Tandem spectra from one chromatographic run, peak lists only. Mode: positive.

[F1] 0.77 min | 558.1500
ProductMz, height %
76.022, 28
162.022, 43
164.957, 5
166.049, 18
179.049, 61
185.041, 17
203.053, 32
213.037, 24
231.048, 76
233.059, 18
251.067, 31
308.091, 51
365.107, 7
378.081, 7
393.102, 57
396.090, 38
441.994, 5
558.144, 100

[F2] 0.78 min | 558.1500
ProductMz, height %
76.022, 36
162.022, 40
166.050, 16
179.049, 66
185.042, 25
203.053, 26
213.037, 22
231.048, 90
233.059, 23
251.066, 29
303.120, 5
308.091, 59
365.107, 8
378.076, 7
393.103, 49
396.092, 45
517.433, 6
558.144, 100

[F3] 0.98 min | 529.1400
ProductMz, height %
161.021, 24
234.037, 15
318.095, 100

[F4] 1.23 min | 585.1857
ProductMz, height %
109.074, 3
125.017, 6
127.032, 16
166.050, 7
233.948, 4
242.146, 3
292.076, 5
302.060, 6
320.070, 15
338.081, 8
379.145, 24
482.124, 8
541.197, 100

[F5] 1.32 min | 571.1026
ProductMz, height %
157.029, 5
177.033, 5
201.018, 24
211.039, 11
219.029, 17
222.055, 14
229.049, 4
240.065, 5
255.028, 17
268.060, 12
286.070, 6
312.050, 100
330.061, 25
537.157, 3
568.710, 3
571.103, 5

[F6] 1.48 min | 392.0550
ProductMz, height %
125.023, 18
142.143, 5
149.024, 33
150.027, 27
178.995, 29
197.006, 100
205.963, 5
218.043, 60
227.016, 42
227.962, 6
392.054, 96

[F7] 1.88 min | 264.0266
ProductMz, height %
116.071, 8
196.074, 7
204.052, 13
219.076, 100
225.950, 6
247.047, 8
247.071, 79
264.027, 10

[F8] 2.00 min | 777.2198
ProductMz, height %
95.049, 3
110.060, 5
122.060, 3
123.044, 5
137.047, 5
138.055, 4
153.054, 5
166.050, 87
181.037, 12
194.045, 100
196.060, 57
212.056, 37
224.056, 95
225.063, 2
242.066, 21

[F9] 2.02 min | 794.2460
ProductMz, height %
137.047, 3
153.054, 4
166.050, 15
181.037, 10
194.045, 18
196.060, 59
212.055, 10
224.056, 100
242.066, 50

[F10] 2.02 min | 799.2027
ProductMz, height %
169.047, 3
185.042, 71
190.047, 3
191.055, 13
203.053, 16
218.044, 3
231.048, 41
246.038, 3
265.086, 4
396.090, 13
409.098, 3
426.101, 100

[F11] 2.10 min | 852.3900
ProductMz, height %
98.097, 4
119.051, 3
127.979, 3
155.119, 6
251.071, 4
265.086, 13
266.089, 6
323.392, 3
374.206, 3
465.261, 4
493.281, 74
494.285, 100
494.356, 4

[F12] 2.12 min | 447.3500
ProductMz, height %
88.953, 15
120.044, 61
164.034, 87
166.051, 18
182.046, 12
198.034, 24
226.029, 4
228.016, 4
254.023, 20
255.030, 4
281.991, 4
285.087, 100
300.001, 9
317.071, 15
329.071, 4
345.066, 5
373.063, 10
391.073, 4

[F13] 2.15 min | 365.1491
ProductMz, height %
91.054, 10
119.049, 41
120.057, 37
145.029, 4
146.036, 8
219.081, 3
237.092, 3
247.075, 7
265.086, 100
291.064, 3
347.139, 3
365.148, 5

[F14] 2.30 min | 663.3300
ProductMz, height %
84.081, 7
98.097, 3
110.097, 2
153.102, 6
265.086, 32
417.183, 2
419.197, 9
448.224, 8
450.239, 8
462.239, 31
505.281, 100

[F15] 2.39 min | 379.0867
ProductMz, height %
83.011, 21
95.010, 49
96.018, 47
97.026, 61
111.042, 9
113.021, 51
114.029, 11
125.021, 36
127.037, 36
128.044, 24
139.036, 14
141.052, 55
157.047, 48
158.055, 13
169.047, 100
186.050, 10
216.027, 11
379.088, 22

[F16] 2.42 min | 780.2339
ProductMz, height %
83.010, 3
95.011, 3
96.018, 6
113.021, 4
128.045, 5
157.048, 3
169.047, 12
185.042, 28
231.047, 20
258.040, 4
284.217, 3
323.840, 3
379.088, 100
393.116, 4
410.105, 13
450.738, 3

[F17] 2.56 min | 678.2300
ProductMz, height %
110.060, 6
156.065, 32
170.081, 6
203.101, 6
288.695, 7
299.052, 7
310.116, 40
313.071, 41
329.065, 7
341.065, 24
343.082, 100
359.077, 12
416.097, 9
470.109, 11
487.858, 5
532.147, 12
537.969, 6
678.228, 82

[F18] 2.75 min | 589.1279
ProductMz, height %
140.068, 6
141.052, 4
160.037, 14
161.021, 4
169.048, 11
188.033, 4
213.037, 100
231.048, 38
234.038, 3
240.048, 3
259.042, 29
378.080, 70
396.091, 30
424.085, 45
455.758, 3
557.276, 23
572.127, 3
589.123, 22

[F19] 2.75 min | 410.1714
ProductMz, height %
99.092, 25
147.044, 100
186.016, 21
216.027, 4
218.118, 58
245.128, 10
379.088, 3
410.171, 28

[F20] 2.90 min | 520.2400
ProductMz, height %
76.022, 10
116.017, 4
144.012, 4
149.133, 10
159.116, 4
162.022, 26
175.039, 9
179.049, 21
195.137, 4
207.065, 14
212.165, 4
233.059, 4
252.141, 10
270.149, 23
288.163, 14
373.180, 100
445.202, 4
520.234, 6

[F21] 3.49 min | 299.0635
ProductMz, height %
101.868, 2
134.021, 100
188.031, 10
255.074, 39
299.063, 37

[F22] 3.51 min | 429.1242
ProductMz, height %
133.065, 4
140.068, 5
161.869, 4
246.817, 4
274.720, 4
299.055, 8
311.053, 6
313.070, 44
325.069, 7
339.052, 29
339.085, 5
341.065, 8
343.081, 100
367.081, 23
383.115, 5
393.060, 6
411.067, 18
411.108, 24

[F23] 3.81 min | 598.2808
ProductMz, height %
99.055, 7
229.028, 23
275.198, 7
307.124, 26
315.289, 6
336.150, 47
358.183, 6
376.195, 11
382.156, 100
422.024, 6
433.216, 10
451.226, 71
523.243, 10

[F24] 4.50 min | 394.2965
ProductMz, height %
180.138, 34
268.191, 79
394.295, 100

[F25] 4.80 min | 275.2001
ProductMz, height %
79.055, 9
81.070, 15
87.044, 8
91.054, 13
93.070, 12
95.086, 10
105.070, 53
107.086, 15
109.065, 7
113.060, 11
119.086, 43
131.086, 11
133.101, 68
145.101, 11
147.117, 15
149.096, 9
173.133, 8
275.199, 100

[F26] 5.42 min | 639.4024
ProductMz, height %
95.086, 1
109.026, 1
123.119, 1
172.082, 1
457.267, 2
475.285, 2
489.295, 2
545.340, 2
547.341, 6
563.349, 16
581.360, 21
621.391, 14
639.403, 100

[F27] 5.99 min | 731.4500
ProductMz, height %
84.998, 11
95.086, 15
156.964, 23
179.066, 12
301.212, 16
339.083, 12
345.200, 13
442.857, 16
475.220, 46
480.312, 13
498.253, 17
576.507, 18
602.525, 100
712.776, 14

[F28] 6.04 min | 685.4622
ProductMz, height %
75.965, 2
81.070, 2
95.085, 3
235.152, 3
243.983, 2
248.149, 2
306.803, 2
308.148, 10
309.153, 11
310.156, 5
310.190, 2
349.199, 46
405.225, 18
530.929, 2
685.466, 100

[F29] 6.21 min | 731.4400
ProductMz, height %
119.085, 67
120.089, 21
156.964, 100
208.051, 15
301.211, 48
453.237, 22
475.220, 31
602.525, 90

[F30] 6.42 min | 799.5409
ProductMz, height %
328.341, 4
411.757, 5
519.295, 16
521.307, 8
731.460, 35
799.534, 100

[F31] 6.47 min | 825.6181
ProductMz, height %
134.892, 3
208.008, 3
214.158, 4
222.890, 3
226.124, 4
242.154, 23
243.138, 6
244.169, 5
260.164, 13
270.148, 22
288.159, 44
306.170, 33
316.155, 22
333.093, 3
334.165, 70
352.176, 100
414.145, 3
757.469, 6

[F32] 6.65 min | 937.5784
ProductMz, height %
202.086, 6
353.961, 6
441.919, 6
521.309, 22
567.824, 6
659.358, 13
681.338, 11
801.547, 100
937.583, 48

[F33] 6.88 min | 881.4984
ProductMz, height %
88.037, 3
104.992, 5
150.847, 2
160.983, 4
200.847, 3
279.043, 4
301.212, 5
397.924, 3
398.311, 3
421.349, 3
533.267, 13
557.272, 19
813.511, 100

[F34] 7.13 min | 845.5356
ProductMz, height %
497.309, 12
521.308, 18
777.549, 100

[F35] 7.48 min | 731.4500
ProductMz, height %
124.938, 22
156.963, 76
196.995, 26
214.898, 20
256.813, 19
266.860, 18
301.212, 26
451.220, 20
468.452, 22
475.218, 100
602.524, 38
640.561, 22

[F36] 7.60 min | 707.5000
ProductMz, height %
327.078, 11
328.081, 6
383.142, 24
384.144, 20
439.204, 36
440.206, 43
495.266, 45
496.270, 100
551.329, 16
552.331, 51
607.392, 11
608.396, 64
639.493, 2
663.457, 2
664.458, 42

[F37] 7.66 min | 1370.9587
ProductMz, height %
82.930, 3
156.982, 3
383.138, 14
439.204, 41
495.198, 5
495.267, 100
546.363, 4
551.330, 64
607.391, 72
663.454, 86
684.615, 4
1090.479, 4
1160.181, 4
1292.366, 5

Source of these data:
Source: Zea mays
Instrument: Q-Exactive
Study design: Time-course metabolomics of sprouting corn seeds, roots and sprouts, comparing uninoculated controls with seeds treated with Bacillus subtilis (SRF) and a wild-type Bacillus strain (WT). The design samples four time points across plant tissues.
Preparation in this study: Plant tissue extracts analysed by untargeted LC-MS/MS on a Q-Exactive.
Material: sprout
Time: time point T3
Treatment: uninoculated control
Dataset: Corn Time Laps II
